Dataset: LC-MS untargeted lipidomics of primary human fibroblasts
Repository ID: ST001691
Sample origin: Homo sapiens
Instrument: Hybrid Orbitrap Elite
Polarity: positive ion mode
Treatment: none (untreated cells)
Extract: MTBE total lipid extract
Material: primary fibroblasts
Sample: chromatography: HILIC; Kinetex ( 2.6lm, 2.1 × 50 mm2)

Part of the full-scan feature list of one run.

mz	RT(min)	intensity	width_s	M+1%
210.170	1.10	2.1e4	5	-
252.217	1.10	2.1e4	13	-
226.180	1.10	2.1e4	4	-
664.609	1.10	1.7e4	6	-
216.196	1.10	1.4e4	5	-
251.186	1.12	1.2e6	3	13
273.167	1.12	1.1e5	7	-
324.275	1.12	8.7e4	7	17
338.290	1.12	6.9e4	7	18
330.264	1.12	5.2e4	13	21
609.520	1.12	2.8e4	7	38
361.343	1.12	2.2e4	7	-
607.505	1.12	1.5e4	10	38
636.577	1.13	3.5e4	5	39
269.205	1.13	3.5e4	3	-
202.180	1.13	1.8e4	5	-
653.547	1.13	1.7e4	6	-
664.457	1.13	1.3e4	26	-
230.175	1.14	3.6e4	5	-
212.165	1.14	3.1e4	4	-
641.510	1.14	1.4e4	18	-
240.180	1.16	1.8e5	3	-
625.515	1.16	6.5e4	7	29
623.499	1.16	2.7e4	8	39
611.536	1.16	2.0e4	6	43
509.431	1.16	1.7e4	6	-
258.170	1.16	1.3e4	5	-
495.416	1.17	1.8e4	7	-
492.816	1.17	1.5e4	11	-
223.154	1.19	1.5e5	2	-
216.159	1.19	3.1e4	5	-
276.232	1.19	2.9e4	7	19
311.129	1.19	1.7e4	4	-
670.573	1.19	1.5e4	6	37
639.495	1.19	1.5e4	9	38
240.181	1.20	2.6e6	3	11
268.212	1.20	4.2e5	5	13
345.134	1.20	1.4e4	7	-
310.259	1.21	9.4e4	4	15
282.228	1.21	9.2e4	4	-
281.207	1.21	1.6e4	3	-
481.400	1.21	1.5e4	7	47
224.158	1.23	3.2e4	4	-
467.384	1.23	2.7e4	7	-
240.181	1.24	1.7e6	3	-
317.113	1.24	2.1e4	4	-
708.635	1.25	2.1e4	5	50
237.170	1.27	6.2e4	8	-
332.280	1.27	2.1e4	15	-
217.107	1.27	1.3e4	21	-
680.603	1.28	3.4e4	6	49
492.816	1.28	1.9e4	35	-
309.227	1.30	3.1e4	7	-
438.379	1.31	4.3e4	7	27
452.394	1.31	3.9e4	6	23
537.535	1.32	2.3e4	35	-
453.785	1.32	1.9e4	12	-
352.248	1.32	1.5e4	13	-
812.698	1.32	1.4e4	7	72
722.511	1.34	1.6e4	44	-
424.363	1.35	9.2e4	6	29
388.342	1.35	2.1e4	10	-
345.134	1.35	2.0e4	7	-
379.305	1.35	1.3e4	6	-
396.332	1.36	6.1e4	7	25
201.142	1.36	1.4e4	12	-
352.248	1.38	2.0e4	4	-
752.661	1.39	2.3e4	5	48
610.184	1.39	1.9e4	86	-
263.082	1.41	5.6e4	109	-
724.630	1.41	4.4e4	6	37
300.217	1.41	1.5e4	22	-
223.154	1.45	3.3e4	7	-
414.321	1.47	1.5e4	17	-
494.811	1.49	8.3e4	47	-
419.315	1.49	5.7e4	127	-
399.347	1.50	2.7e4	109	-
796.688	1.52	1.7e4	5	55
485.811	1.52	1.3e4	5	-
751.562	1.53	1.3e4	6	-
416.301	1.53	1.2e4	14	-
768.656	1.56	3.5e4	4	39
217.107	1.57	1.2e4	22	-
209.138	1.61	4.5e4	4	-
254.196	1.61	1.7e4	4	-
337.146	1.62	2.4e4	5	-
311.129	1.62	2.2e4	9	-
463.316	1.62	1.6e4	7	-
283.098	1.62	1.6e4	8	-
231.067	1.62	1.5e4	7	-
284.207	1.64	3.6e4	5	-
496.420	1.65	3.2e4	5	38
840.714	1.65	2.1e4	6	56
482.405	1.67	5.4e4	7	31
812.682	1.67	2.9e4	6	38
708.512	1.68	3.3e4	57	-
234.222	1.68	1.8e4	39	-
468.389	1.69	1.2e5	4	16
224.186	1.69	3.2e4	4	-
238.201	1.69	1.7e4	5	-
440.358	1.72	7.7e4	5	28
436.342	1.72	2.7e4	109	-
444.332	1.76	1.8e4	45	-
884.740	1.78	1.5e4	3	-
856.709	1.80	2.2e4	4	73
458.420	1.82	1.2e4	12	-
324.217	1.83	2.3e4	36	-
430.389	1.84	1.3e4	12	-
206.190	1.86	1.9e4	23	-
416.373	1.89	2.0e4	63	-
540.447	1.91	1.9e4	7	38
526.431	1.93	5.3e4	7	25
512.415	1.95	7.3e4	6	32
900.735	2.00	2.2e4	4	46
709.515	2.00	1.9e4	83	38
484.384	2.02	6.3e4	7	26
331.209	2.08	1.2e4	5	-
240.181	2.11	1.1e5	5	8
268.212	2.11	7.7e4	6	11
282.228	2.11	2.7e4	6	-
254.196	2.11	1.8e4	6	-
453.785	2.11	1.4e4	5	-
217.105	2.12	2.1e4	6	-
611.580	2.13	1.6e4	39	-
492.404	2.16	3.0e4	81	-
584.473	2.16	1.6e4	9	-
337.146	2.17	4.9e4	3	-
570.457	2.17	4.5e4	9	31
231.067	2.17	1.8e4	12	-
372.311	2.20	1.7e4	12	-
556.441	2.21	6.1e4	6	23
944.761	2.24	1.6e4	5	50
708.512	2.26	3.2e4	23	-
217.107	2.28	1.4e4	13	-
528.410	2.30	3.7e4	7	33
444.404	2.30	1.8e4	45	-
279.093	2.34	1.1e5	92	-
444.368	2.35	1.5e4	37	-
402.321	2.38	1.7e4	63	-
628.499	2.39	1.4e4	10	-
244.206	2.41	1.5e4	10	-
279.093	2.42	1.0e5	45	-
342.264	2.42	1.5e4	30	-
722.511	2.43	1.5e4	16	-
277.201	2.43	1.3e4	6	-
736.543	2.45	3.8e4	98	52
470.384	2.45	2.1e4	48	36
414.358	2.45	1.4e4	37	-
352.248	2.46	3.9e4	83	-
614.484	2.46	2.8e4	10	38
442.352	2.46	2.0e4	90	-
512.394	2.46	1.5e4	58	37
526.410	2.46	1.5e4	41	36
667.643	2.48	2.0e4	30	-
430.316	2.48	1.4e4	38	-
514.373	2.49	1.8e4	58	-
416.337	2.49	1.4e4	39	-
220.206	2.49	1.3e4	23	-
600.468	2.50	4.1e4	6	33
638.608	2.52	7.2e4	82	-
680.480	2.52	3.1e4	46	-
498.379	2.52	1.4e4	19	-
708.512	2.54	2.9e4	36	-
639.611	2.57	2.7e4	37	-
542.405	2.57	1.5e4	41	-
287.081	2.60	2.3e5	36	-
572.436	2.60	2.7e4	8	42
664.624	2.60	2.5e4	105	-
500.358	2.63	1.3e4	9	-
326.378	2.71	3.8e4	10	27
610.577	2.71	3.3e4	106	-
345.134	2.71	3.3e4	5	-
269.205	2.71	3.0e4	7	-
366.264	2.71	2.1e4	112	-
201.142	2.71	2.1e4	7	-
472.363	2.72	2.0e4	65	-
711.070	2.76	2.4e4	4	-
713.067	2.78	3.8e4	4	-
715.064	2.78	3.1e4	4	-
658.510	2.78	2.0e4	7	38
709.073	2.78	1.9e4	3	-
717.061	2.78	1.7e4	4	-
644.494	2.82	2.7e4	8	32
636.592	2.83	2.0e4	53	-
400.342	2.85	1.9e4	30	-
709.515	2.85	1.6e4	26	-
328.248	2.86	1.9e4	20	-
428.337	2.86	1.7e4	9	-
528.389	2.86	1.5e4	23	-
338.233	2.86	1.3e4	26	-
464.373	2.87	5.9e4	101	33
542.405	2.87	2.0e4	26	34
332.331	2.87	1.3e4	10	-
486.379	2.89	1.9e4	29	-
616.463	2.89	1.5e4	7	-
468.389	2.89	1.4e4	46	-
430.352	2.90	1.7e4	28	-
484.399	2.90	1.6e4	35	44
570.436	2.90	1.5e4	33	-
456.368	2.93	2.1e4	32	-
217.107	2.93	1.4e4	12	-
556.421	2.94	1.6e4	15	-
284.207	2.94	1.4e4	7	-
312.238	2.96	1.8e4	5	-
414.358	2.96	1.6e4	35	-
239.149	2.97	3.8e4	7	-
304.300	2.97	2.4e4	8	32
444.368	2.97	1.5e4	34	-
386.326	2.98	1.9e4	84	-
514.410	2.98	1.5e4	29	-
458.348	3.00	2.3e4	27	-
500.394	3.00	1.9e4	33	-
396.314	3.01	1.3e4	4	-
416.337	3.02	1.5e4	26	-
428.373	3.04	1.4e4	48	-
206.242	3.04	1.3e4	103	-
217.107	3.04	1.3e4	12	-
540.426	3.04	1.3e4	34	-
680.480	3.05	1.9e4	9	-
450.358	3.05	1.4e4	26	-
406.202	3.08	4.1e4	81	-
702.536	3.08	2.0e4	4	-
688.521	3.12	2.7e4	6	52
407.206	3.15	1.5e4	16	-
722.527	3.16	2.2e4	26	-
408.245	3.16	1.3e4	34	-
478.389	3.19	2.8e4	51	-
212.118	3.20	1.3e4	32	-
209.201	3.20	1.2e4	18	-
368.425	3.22	1.5e4	8	-
279.093	3.23	9.6e4	7	-
401.382	3.23	1.4e4	39	-
494.812	3.24	7.4e4	3	-
492.816	3.24	2.6e4	3	-
750.559	3.24	2.2e4	21	-
506.420	3.24	1.5e4	34	-
360.113	3.26	1.2e4	11	-
372.347	3.27	3.7e4	50	-
666.639	3.28	4.0e4	109	-
732.547	3.28	2.6e4	6	36
746.563	3.28	1.4e4	19	39
215.080	3.30	1.7e4	30	-
398.363	3.30	1.6e4	26	38
242.285	3.30	1.3e4	8	-
279.094	3.31	1.0e5	7	-
300.202	3.31	2.9e4	5	-
228.269	3.31	2.5e4	21	-
283.175	3.31	2.3e4	4	-
356.265	3.31	1.8e4	3	-
201.142	3.31	1.8e4	21	-
214.253	3.33	3.7e4	5	-
284.331	3.33	1.6e4	7	-
248.237	3.33	1.4e4	40	-
287.081	3.34	2.0e5	5	-
210.185	3.34	2.1e4	35	-
400.378	3.35	4.8e4	31	-
279.093	3.38	1.1e5	3	-
287.081	3.39	1.9e5	7	-
213.124	3.41	1.2e4	19	-
346.222	3.42	3.0e4	4	-
306.135	3.42	2.2e4	19	-
776.573	3.42	1.5e4	12	-
805.564	3.45	1.7e4	16	-
206.242	3.45	1.3e4	12	-
526.432	3.45	1.2e4	11	46
344.228	3.46	6.0e4	3	-
265.091	3.46	2.2e4	12	-
400.291	3.46	2.0e4	3	-
349.183	3.46	1.9e4	3	-
327.201	3.46	1.4e4	7	-
386.275	3.46	1.3e4	4	-
283.098	3.46	1.3e4	21	-
279.093	3.48	1.4e5	10	20
721.507	3.48	6.6e4	41	45
256.300	3.48	5.0e4	26	24
231.067	3.48	3.1e4	10	-
399.068	3.48	2.6e4	6	-
511.396	3.48	2.3e4	7	-
311.129	3.48	1.5e4	15	-
401.066	3.48	1.5e4	15	-
245.082	3.48	1.3e4	10	-
453.343	3.49	2.7e4	7	22
319.119	3.49	2.3e4	9	-
475.325	3.49	1.4e4	5	-
263.093	3.50	4.6e4	11	13
820.599	3.50	1.6e4	8	48
287.081	3.55	2.2e5	6	-
233.065	3.57	1.4e4	10	-
388.254	3.60	6.3e4	4	11
206.243	3.60	1.4e4	23	-
279.093	3.61	1.2e5	2	-
287.081	3.64	2.2e5	7	-
345.134	3.67	1.8e5	38	11
337.146	3.67	8.9e4	26	26
305.103	3.67	2.7e4	15	-
307.102	3.67	1.3e4	7	-
432.280	3.70	5.1e4	5	21
279.093	3.71	1.0e5	5	-
449.337	3.71	1.7e4	19	33
571.429	3.71	1.4e4	5	71
876.654	3.74	1.4e4	6	-
352.248	3.74	1.3e4	12	-
593.442	3.74	1.3e4	7	98
624.481	3.75	1.8e4	9	-
566.427	3.76	2.1e4	8	40
848.623	3.76	1.3e4	5	45
615.456	3.78	1.4e4	5	94
476.306	3.79	3.4e4	7	27
279.093	3.81	1.2e5	11	-
892.649	3.81	1.5e4	4	-
637.469	3.82	2.0e4	6	69
936.675	3.83	1.2e4	4	54
778.575	3.85	3.1e4	3	-
780.590	3.85	1.4e4	3	-
520.332	3.86	2.8e4	12	34
287.081	3.87	2.2e5	7	-
659.482	3.87	1.6e4	8	86
792.554	3.87	1.4e4	3	-
681.495	3.89	1.7e4	7	-
201.142	3.90	1.4e4	12	-
202.180	3.92	3.3e4	4	-
564.359	3.92	2.6e4	8	37
287.081	3.97	2.3e5	4	-
904.591	3.98	8.3e4	3	-
287.081	4.01	2.7e5	4	-
608.385	4.01	1.9e4	12	25
363.293	4.01	1.3e4	5	-
449.337	4.04	1.8e4	23	32
477.368	4.08	1.3e4	6	-
287.081	4.12	2.7e5	5	-
309.937	4.12	1.7e4	22	-
236.939	4.16	2.8e4	22	-
313.882	4.18	1.8e4	17	-
725.521	4.19	1.7e4	6	51
263.900	4.22	1.6e4	22	-
381.869	4.24	3.0e4	7	-
226.952	4.26	8.0e4	3	-
294.939	4.26	3.7e4	4	-
285.882	4.26	2.5e4	5	-
273.167	4.26	2.0e4	6	-
353.869	4.26	1.4e4	3	-
331.887	4.27	2.1e4	7	-
217.105	4.27	1.6e4	5	-
287.081	4.29	3.0e5	7	-
279.093	4.29	9.7e4	12	-
206.243	4.29	1.4e4	29	-
251.185	4.30	3.4e4	31	-
327.008	4.33	8.7e4	29	-
212.939	4.33	2.1e4	7	-
372.066	4.33	2.0e4	20	-
309.937	4.33	1.8e4	12	-
251.185	4.34	4.5e4	5	-
790.560	4.34	3.1e4	5	53
217.107	4.34	1.5e4	30	-
287.081	4.37	2.9e5	7	9
329.005	4.37	9.1e4	40	-
236.939	4.37	3.0e4	9	-
240.181	4.40	1.9e4	23	-
231.067	4.42	1.5e4	9	-
251.185	4.44	3.5e4	10	-
287.081	4.45	2.8e5	3	-
416.373	4.48	1.4e4	31	-
436.342	4.51	2.6e4	19	-
277.910	4.51	2.3e4	5	-
374.063	4.51	1.9e4	8	-
299.889	4.51	1.8e4	4	-
332.139	4.51	1.7e4	18	-
708.512	4.52	2.5e4	11	45
523.855	4.52	2.5e4	5	-
464.373	4.52	2.0e4	12	-
254.160	4.52	1.6e4	3	-
365.105	4.52	1.3e4	3	-
279.093	4.53	1.1e5	15	-
324.217	4.53	2.6e4	43	-
201.142	4.53	1.4e4	34	-
345.134	4.55	9.3e4	17	-
263.082	4.55	1.7e4	26	-
240.181	4.56	1.5e4	14	-
287.081	4.59	3.0e5	10	-
251.185	4.60	4.5e4	16	-
331.002	4.60	3.6e4	49	12
327.008	4.62	8.3e4	13	14
769.547	4.62	2.0e4	5	119
327.078	4.62	1.3e4	36	-
279.159	4.63	3.5e4	17	-
382.927	4.67	3.2e4	8	-
392.885	4.67	1.8e4	9	-
341.900	4.67	1.6e4	8	-
287.081	4.68	2.8e5	11	-
327.008	4.71	8.5e4	30	-
791.560	4.71	1.8e4	5	87
337.146	4.72	5.4e4	3	-
832.585	4.72	1.3e4	6	-
836.616	4.74	2.0e4	3	53
224.128	4.74	1.4e4	109	-
808.585	4.77	7.6e4	7	46
810.601	4.77	6.6e4	7	42
834.601	4.78	2.3e4	5	53
217.107	4.78	1.5e4	9	-
806.570	4.79	3.9e4	5	44
